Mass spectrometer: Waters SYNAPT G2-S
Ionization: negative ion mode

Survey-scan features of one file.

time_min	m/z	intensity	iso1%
0.74	188.056	1.5e3	-
0.77	187.072	4.6e3	-
0.77	235.040	2.6e3	-
0.77	252.054	2.4e3	-
0.77	234.991	1.1e3	-
0.77	191.365	8.9e2	-
0.77	191.356	8.3e2	-
0.77	191.338	6.8e2	-
0.77	1019.281	6.2e2	-
0.77	473.908	5.2e2	-
0.77	111.266	4.6e2	-
0.77	111.260	4.1e2	-
0.79	435.955	4.2e3	-
0.79	1181.334	2.2e3	-
0.79	650.979	1.3e3	-
0.79	422.999	1.1e3	-
0.79	152.986	1.0e3	-
0.79	245.030	8.9e2	-
0.79	331.946	6.6e2	-
0.79	111.253	6.3e2	-
0.79	496.909	5.7e2	-
0.79	355.031	4.0e2	-
0.80	442.981	3.5e3	14
0.80	208.028	2.0e3	-
0.80	635.005	1.6e3	-
0.80	427.007	1.3e3	-
0.80	619.030	5.2e2	-
0.80	387.015	4.1e2	-
0.80	353.065	4.0e2	-
0.82	391.030	3.4e3	-
0.82	327.070	2.5e3	-
0.82	505.042	1.8e3	-
0.82	565.053	1.8e3	22
0.82	348.086	1.2e3	-
0.82	390.034	8.8e2	-
0.82	314.097	7.0e2	-
0.82	464.963	6.3e2	-
0.82	540.948	6.1e2	-
0.82	1087.274	5.2e2	-
0.82	279.071	4.6e2	-
0.84	127.040	3.5e3	-
0.84	271.056	3.3e3	-
0.84	103.040	3.2e3	-
0.84	389.106	2.4e3	-
0.84	489.068	1.9e3	-
0.84	317.048	1.5e3	-
0.84	251.076	1.4e3	-
0.84	206.971	1.2e3	-
0.84	184.958	7.6e2	-
0.84	124.991	7.1e2	-
0.84	219.049	4.5e2	-
0.84	163.061	4.4e2	-
0.84	146.046	4.4e2	-
0.84	137.024	4.3e2	-
0.84	260.970	3.7e2	-
0.85	156.030	3.7e3	-
0.85	224.023	2.8e3	-
0.85	195.051	2.4e3	-
0.85	160.061	2.2e3	-
0.85	145.025	1.9e3	-
0.85	165.019	1.7e3	-
0.85	112.040	1.7e3	-
0.85	140.036	1.7e3	-
0.85	290.087	1.5e3	-
0.85	278.087	1.0e3	-
0.85	110.024	8.8e2	-
0.85	216.051	8.4e2	-
0.85	218.066	7.7e2	-
0.85	200.055	6.9e2	-
0.85	446.028	6.0e2	-
0.85	197.022	6.0e2	-
0.85	184.986	4.9e2	-
0.85	286.056	4.7e2	-
0.85	213.003	4.6e2	-
0.85	340.067	4.5e2	-
0.85	341.106	3.9e2	-
0.85	179.056	3.8e2	-
0.87	245.077	5.7e3	-
0.87	145.014	3.9e3	-
0.87	130.051	2.8e3	-
0.87	297.118	2.6e3	-
0.87	173.056	2.6e3	-
0.87	690.203	2.5e3	-
0.87	256.093	2.3e3	-
0.87	244.975	1.9e3	-
0.87	381.027	1.1e3	-
0.87	359.154	8.0e2	-
0.87	182.997	7.4e2	-
0.87	207.015	7.0e2	-
0.87	397.002	6.3e2	-
0.87	203.067	6.0e2	-
0.87	436.089	3.3e2	-
0.89	369.101	5.7e3	-
0.89	210.044	4.6e3	-
0.89	124.040	4.1e3	-
0.89	191.002	3.1e3	-
0.89	113.024	2.6e3	-
0.89	174.040	2.5e3	-
0.89	236.023	2.0e3	-
0.89	131.035	1.9e3	-
0.89	141.019	1.7e3	-
0.89	111.020	1.4e3	-
0.89	346.054	1.3e3	-
0.89	263.022	1.3e3	-
0.89	220.028	9.9e2	24
0.89	313.111	9.9e2	-
0.89	300.071	7.8e2	-
0.89	451.107	5.6e2	-
0.89	186.040	4.8e2	-
0.89	328.073	4.8e2	-
0.89	212.092	4.4e2	-
0.89	323.098	3.4e2	-
0.91	287.040	4.8e3	-
0.91	329.086	2.9e3	24
0.91	268.048	2.4e3	-
0.91	284.043	1.7e3	-
0.91	218.012	1.7e3	-
0.91	227.022	1.3e3	-
0.91	206.012	1.1e3	-
0.91	202.071	8.3e2	-
0.91	142.051	8.2e2	-
0.91	373.036	6.2e2	-
0.91	301.060	3.6e2	-
0.91	227.066	3.2e2	-
0.92	343.077	2.1e3	-
0.92	236.970	1.2e3	-
0.92	279.017	1.2e3	-
0.92	133.051	1.1e3	-
0.92	497.099	4.1e2	-
0.95	322.892	3.7e3	-
0.95	347.024	3.0e3	-
0.95	201.010	2.7e3	-
0.95	252.018	2.1e3	-
0.95	369.005	2.1e3	-
0.95	384.979	1.4e3	-
0.95	325.015	7.5e2	-
0.95	203.973	6.7e2	-
0.95	266.069	3.7e2	-
0.97	405.026	4.1e3	-
0.97	387.016	3.9e3	-
0.97	306.918	3.5e3	-
0.97	420.998	1.9e3	-
0.97	343.026	1.7e3	-
0.97	402.988	1.6e3	-
0.97	365.034	1.5e3	-
0.97	130.999	1.5e3	-
0.97	188.986	1.4e3	-
0.97	559.035	8.4e2	-
0.97	324.889	6.4e2	-
0.97	351.095	4.7e2	-
0.97	123.009	4.0e2	-
0.97	150.970	3.6e2	-
0.99	477.121	4.3e3	22
0.99	467.087	3.6e3	-
0.99	219.992	2.8e3	-
0.99	245.012	2.6e3	-
0.99	281.027	2.1e3	-
0.99	216.099	2.1e3	-
0.99	206.996	1.9e3	-
0.99	284.937	1.8e3	-
0.99	338.047	1.4e3	-
0.99	168.981	1.4e3	-
0.99	477.085	1.1e3	24
0.99	303.082	1.1e3	-
0.99	551.157	9.3e2	-
0.99	297.000	6.1e2	-
0.99	424.972	5.6e2	-
0.99	458.954	4.9e2	-
0.99	350.105	4.2e2	-
1.00	418.107	4.3e3	-
1.00	419.116	3.9e3	18
1.00	331.066	2.5e3	-
1.00	173.093	2.3e3	-
1.00	145.014	2.1e3	-
1.00	368.056	1.9e3	-
1.00	305.050	1.4e3	-
1.00	361.043	1.3e3	-
1.00	135.030	8.2e2	-
1.00	283.987	6.8e2	-
1.00	353.047	4.5e2	-
1.00	336.038	3.9e2	-
1.00	116.035	3.4e2	-
1.02	195.033	4.6e3	-
1.02	113.024	4.2e3	-
1.02	170.046	3.7e3	-
1.02	299.135	2.8e3	-
1.02	144.066	2.7e3	-
1.02	141.019	2.5e3	-
1.02	187.072	2.2e3	-
1.02	302.134	1.9e3	-
1.02	403.097	1.5e3	-
1.02	102.056	1.4e3	-
1.02	169.051	1.2e3	-
1.02	258.062	1.1e3	-
1.02	218.049	1.0e3	-
1.02	225.051	7.1e2	-
1.02	234.008	6.5e2	-
1.02	192.980	6.4e2	-
1.02	246.061	5.9e2	-
1.02	100.077	5.3e2	-
1.02	250.038	5.2e2	-
1.02	642.126	4.9e2	-
1.02	236.024	4.7e2	-
1.02	400.007	4.0e2	-
1.02	389.032	3.7e2	-
1.02	292.049	3.5e2	-
1.02	154.050	3.2e2	-
1.02	216.052	3.1e2	-
1.04	142.051	3.9e3	-
1.04	470.090	3.6e3	-
1.04	315.070	3.1e3	-
1.04	243.061	2.8e3	-
1.04	188.002	2.5e3	-
1.04	173.082	2.5e3	-
1.04	100.040	2.5e3	-
1.04	622.168	2.4e3	-
1.04	189.040	2.1e3	-
1.04	324.074	2.1e3	-
1.04	151.040	2.0e3	-
1.04	472.146	1.9e3	-
1.04	321.081	1.8e3	-
1.04	615.220	1.4e3	-
1.04	186.041	1.3e3	-
1.04	177.040	1.3e3	-
1.04	181.012	1.1e3	-
1.04	286.005	1.0e3	-
1.04	262.038	9.1e2	-
1.04	292.085	4.8e2	-
1.04	309.081	4.8e2	-
1.04	196.985	3.8e2	-
1.04	364.033	3.1e2	-
1.05	524.108	4.1e3	-
1.05	381.047	3.6e3	-
1.05	342.118	2.2e3	-
1.05	279.071	1.1e3	-
1.05	133.051	9.6e2	-
1.05	237.008	7.5e2	-
1.05	202.071	6.7e2	-
1.05	291.065	4.8e2	-
1.05	404.027	4.5e2	-
1.05	169.013	3.6e2	-
1.07	329.049	2.6e3	-
1.07	551.157	1.5e3	-
1.07	231.098	1.2e3	-
1.07	364.123	9.2e2	-
1.07	370.077	7.8e2	-
1.07	115.004	6.9e2	-
1.07	306.065	4.1e2	-
1.07	228.050	3.9e2	-
1.07	309.020	3.2e2	-
1.09	297.978	3.8e3	-
1.09	180.066	3.3e3	-
1.09	201.088	3.0e3	-
1.09	160.061	2.7e3	-
1.09	295.060	1.2e3	-
1.09	192.053	1.0e3	-
1.09	103.040	6.7e2	-
1.09	303.066	4.7e2	-
1.09	270.057	4.1e2	-
1.09	163.041	3.9e2	-
1.09	322.054	3.4e2	-
1.11	351.118	5.6e3	-
1.11	354.081	4.9e3	-
1.11	234.991	3.8e3	-
1.11	253.038	3.1e3	-
1.11	217.976	2.8e3	-
1.11	173.986	2.4e3	-
1.11	310.096	1.9e3	-
1.11	424.046	1.7e3	28
1.11	230.066	1.4e3	-
1.11	155.034	1.4e3	-
1.11	193.034	1.0e3	-
1.11	172.061	1.0e3	-
1.11	257.026	9.4e2	-
1.11	232.028	9.3e2	-
1.11	271.009	5.7e2	-
1.11	663.124	5.7e2	-
1.11	294.064	3.9e2	-
1.13	258.043	4.0e3	-
1.13	289.055	2.4e3	-
1.13	246.116	2.3e3	-
1.13	217.035	2.2e3	-
1.13	257.077	2.1e3	-
1.13	305.051	1.9e3	-
1.13	128.072	1.7e3	-
1.13	272.040	1.6e3	-
1.13	190.965	1.5e3	-
1.13	203.997	1.4e3	-
1.13	183.029	1.3e3	-
1.13	203.103	1.3e3	-
1.13	199.024	1.2e3	-
1.13	396.052	1.1e3	-
1.13	309.075	9.4e2	-
1.13	191.056	6.6e2	-
1.13	184.061	5.9e2	-
1.13	314.097	5.7e2	-
1.13	127.040	5.5e2	-
1.13	273.950	5.4e2	-
1.13	173.045	5.3e2	-
1.13	310.059	5.0e2	-
1.13	313.060	4.0e2	-
1.13	138.019	4.0e2	-
1.15	368.057	2.0e3	-
1.15	295.102	1.4e3	-
1.15	355.065	1.1e3	-
1.15	608.177	9.4e2	-
1.15	206.047	9.3e2	-
1.15	286.102	8.7e2	-
1.15	280.084	8.7e2	-
1.15	340.065	7.6e2	-
1.15	513.191	6.9e2	-
1.15	246.098	5.3e2	-
1.15	343.064	4.4e2	-
1.15	216.087	4.2e2	-
1.17	135.056	3.1e3	-
1.17	357.084	3.0e3	-
1.17	130.051	2.5e3	-
1.17	204.087	1.6e3	-
1.17	222.044	1.5e3	-
1.17	325.010	1.5e3	-
1.17	232.081	8.3e2	-
1.17	702.262	5.6e2	-
1.17	488.086	3.6e2	-
1.17	244.082	3.5e2	-
1.17	243.098	3.4e2	-
1.19	524.108	5.0e3	-
1.19	206.996	4.4e3	-
1.19	302.087	3.9e3	-
1.19	200.056	2.7e3	-
1.19	497.110	7.6e2	-
1.19	304.102	7.4e2	-
1.19	526.108	6.9e2	-
1.19	306.119	6.0e2	-
1.19	299.924	5.6e2	-
1.19	407.026	5.4e2	-
1.19	395.109	4.7e2	-
1.19	227.056	4.3e2	-
1.19	152.035	4.0e2	-
1.19	459.956	4.0e2	-
1.19	323.090	3.7e2	-
1.19	190.018	3.3e2	-
1.20	402.992	4.6e3	-
1.20	418.966	3.7e3	-
1.20	218.066	3.0e3	-
1.20	227.103	1.2e3	-
1.20	543.909	1.0e3	-
1.20	156.067	9.7e2	-
1.20	323.037	8.9e2	-
1.20	283.087	7.8e2	-
1.20	279.016	6.8e2	-
1.20	266.979	5.9e2	-
1.20	176.935	4.7e2	-
1.22	493.079	4.4e3	-
1.22	319.065	4.4e3	-
1.22	226.987	3.4e3	9
1.22	158.925	2.6e3	-
1.22	170.046	2.0e3	-
1.22	491.000	1.9e3	-
1.22	343.914	1.2e3	16
1.22	532.033	9.8e2	-
1.22	126.056	6.9e2	-
1.22	328.066	4.8e2	-
1.22	261.054	3.6e2	-
1.24	289.055	3.9e3	-
1.24	167.035	2.1e3	-
1.24	172.061	1.4e3	-
1.24	298.952	1.2e3	-
1.24	511.120	1.2e3	-
1.24	146.082	9.8e2	-
1.24	254.990	7.1e2	-
1.24	338.046	4.4e2	-
1.24	528.092	3.7e2	-
1.24	609.087	3.5e2	-
1.25	389.106	5.6e3	-
1.25	148.973	4.6e3	-
1.25	217.988	3.2e3	-
1.25	277.002	2.7e3	-
1.25	308.079	2.0e3	-
1.25	165.021	1.9e3	-
1.25	472.066	1.0e3	-
1.25	365.154	7.5e2	-
1.25	149.971	7.3e2	-
1.25	149.474	7.2e2	-
1.27	320.934	5.6e3	9
1.27	188.986	5.5e3	-
1.27	336.908	4.7e3	9
1.27	117.055	1.7e3	-
1.27	139.040	1.7e3	-
1.27	184.061	1.5e3	-
1.27	471.922	1.4e3	-
1.27	123.008	1.2e3	-
1.27	120.045	1.0e3	-
1.27	124.016	9.9e2	-
1.27	202.965	8.4e2	-
1.27	459.960	5.9e2	-
1.27	109.029	5.1e2	-
1.27	200.953	3.6e2	-
1.27	442.970	3.6e2	-
1.27	486.120	3.6e2	-
1.29	234.007	3.9e3	-
